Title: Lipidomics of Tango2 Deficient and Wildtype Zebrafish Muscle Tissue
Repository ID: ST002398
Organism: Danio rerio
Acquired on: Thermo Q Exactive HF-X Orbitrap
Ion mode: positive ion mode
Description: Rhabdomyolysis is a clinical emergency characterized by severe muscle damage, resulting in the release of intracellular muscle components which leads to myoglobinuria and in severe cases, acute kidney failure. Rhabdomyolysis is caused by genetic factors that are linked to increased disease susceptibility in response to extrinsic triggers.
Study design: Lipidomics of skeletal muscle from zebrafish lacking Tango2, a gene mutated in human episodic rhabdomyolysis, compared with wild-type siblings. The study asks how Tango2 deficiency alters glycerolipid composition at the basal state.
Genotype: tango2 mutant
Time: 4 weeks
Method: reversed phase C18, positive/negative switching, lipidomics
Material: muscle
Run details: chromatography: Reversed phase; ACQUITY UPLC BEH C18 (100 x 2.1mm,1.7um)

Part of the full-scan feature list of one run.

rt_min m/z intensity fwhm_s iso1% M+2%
9.85 1547.0949 4.8e6 5 - -
9.85 492.4775 4.6e6 8 - -
9.85 430.3804 2.4e6 7 - -
9.85 684.6116 2.1e6 57 - -
9.85 908.2589 1.8e6 31 - -
9.85 1598.1174 1.8e6 9 - -
9.85 236.2372 1.5e6 5 - -
9.85 1576.0351 1.4e6 5 - -
9.85 1060.2944 1.2e6 12 - -
9.88 788.5785 8.5e6 7 42 -
9.88 1564.1333 6.2e6 7 127 -
9.88 846.5417 6.2e6 7 45 -
9.88 1590.1496 6.0e6 7 108 -
9.88 218.8633 5.5e6 12 - -
9.88 840.5537 5.3e6 9 45 -
9.88 814.5943 4.5e6 8 41 -
9.88 1464.0992 4.3e6 8 84 -
9.88 786.5794 3.7e6 5 - -
9.88 1084.9961 2.9e6 17 85 -
9.88 1007.8655 2.8e6 11 - -
9.88 695.4635 2.5e6 9 - -
9.88 1522.0893 2.4e6 5 - -
9.88 946.9003 2.4e6 9 - -
9.88 1269.0253 2.2e6 17 - -
9.88 796.5468 1.8e6 5 - -
9.88 664.6430 1.6e6 12 - -
9.88 1614.1463 1.5e6 5 - -
9.88 340.3936 1.2e6 15 - -
9.90 1540.1323 7.8e6 8 98 -
9.90 741.5306 7.1e6 8 - -
9.90 1485.1390 6.8e6 5 96 -
9.90 666.4840 6.3e6 7 38 -
9.90 1552.1327 6.1e6 8 94 -
9.90 1602.1469 5.7e6 5 93 -
9.90 685.5620 5.1e6 5 - -
9.90 1511.1530 5.0e6 7 - -
9.90 770.5083 4.7e6 8 - -
9.90 862.6234 4.3e6 7 - -
9.90 748.5284 4.3e6 9 41 -
9.90 858.5426 4.1e6 13 83 -
9.90 1628.1617 3.6e6 7 81 -
9.90 1616.1627 3.0e6 11 108 -
9.90 1503.4085 2.6e6 59 62 -
9.90 663.6398 2.0e6 156 - -
9.90 429.0886 1.3e6 17 - -
9.92 884.6160 9.3e6 11 57 -
9.92 1520.2139 9.2e6 5 81 49
9.92 804.5911 7.3e6 9 55 -
9.92 1435.1237 7.0e6 7 87 -
9.92 1558.2296 6.7e6 7 107 -
9.92 1546.2279 6.4e6 5 101 -
9.92 939.8219 5.4e6 7 72 -
9.92 1524.1562 5.4e6 5 77 -
9.92 716.5590 5.0e6 9 - -
9.92 1021.8315 2.9e6 12 69 -
9.92 964.7809 1.8e6 5 - -
9.94 698.5565 8.0e6 8 50 -
9.94 961.8056 6.0e6 8 77 -
9.94 826.5511 5.2e6 7 68 -
9.94 977.7768 2.6e6 7 - -
9.94 982.8631 1.8e6 21 - -
9.94 536.5040 1.8e6 7 - -
9.94 1800.4838 1.7e6 16 - -
9.97 675.5358 5.7e6 7 42 -
9.97 743.6487 5.0e6 5 - -
9.97 752.5240 3.3e6 8 - -
9.97 945.8973 3.2e6 17 - -
9.97 577.5624 2.6e6 7 - -
9.97 611.5041 1.9e6 5 - -
9.97 885.7906 1.8e6 8 - -
9.97 1022.9613 1.7e6 12 - -
9.99 966.8679 9.5e6 15 44 -
9.99 1005.8576 7.9e6 13 68 -
9.99 645.6292 7.6e6 20 49 -
9.99 774.5998 6.3e6 5 - -
9.99 816.5920 5.4e6 7 40 -
9.99 683.6080 4.5e6 125 - -
9.99 1461.1372 4.4e6 9 93 -
9.99 1523.2382 4.1e6 5 - -
9.99 426.8091 3.6e6 8 63 -
9.99 947.8537 2.8e6 16 64 -
9.99 1268.5225 2.4e6 47 - -
9.99 868.5819 1.5e6 8 - -
10.01 1610.1779 5.6e6 5 125 -
10.01 936.7515 3.3e6 11 63 -
10.01 1584.1545 2.1e6 8 - -
10.01 681.5935 1.7e6 45 - -
10.01 1267.5185 1.6e6 16 - -
10.03 1522.1375 9.4e6 7 85 -
10.03 1538.1143 8.5e6 5 83 -
10.03 1564.1324 7.9e6 7 95 -
10.03 1548.1565 7.0e6 5 82 109
10.03 1590.1481 4.1e6 11 99 -
10.03 1528.1265 3.9e6 4 - -
10.03 981.8595 3.6e6 17 - -
10.03 967.4839 3.1e6 8 47 -
10.03 496.3401 2.3e6 17 - -
10.03 589.4832 1.7e6 9 - -
10.03 1430.3891 1.5e6 26 - -
10.03 1281.3524 1.5e6 29 - -
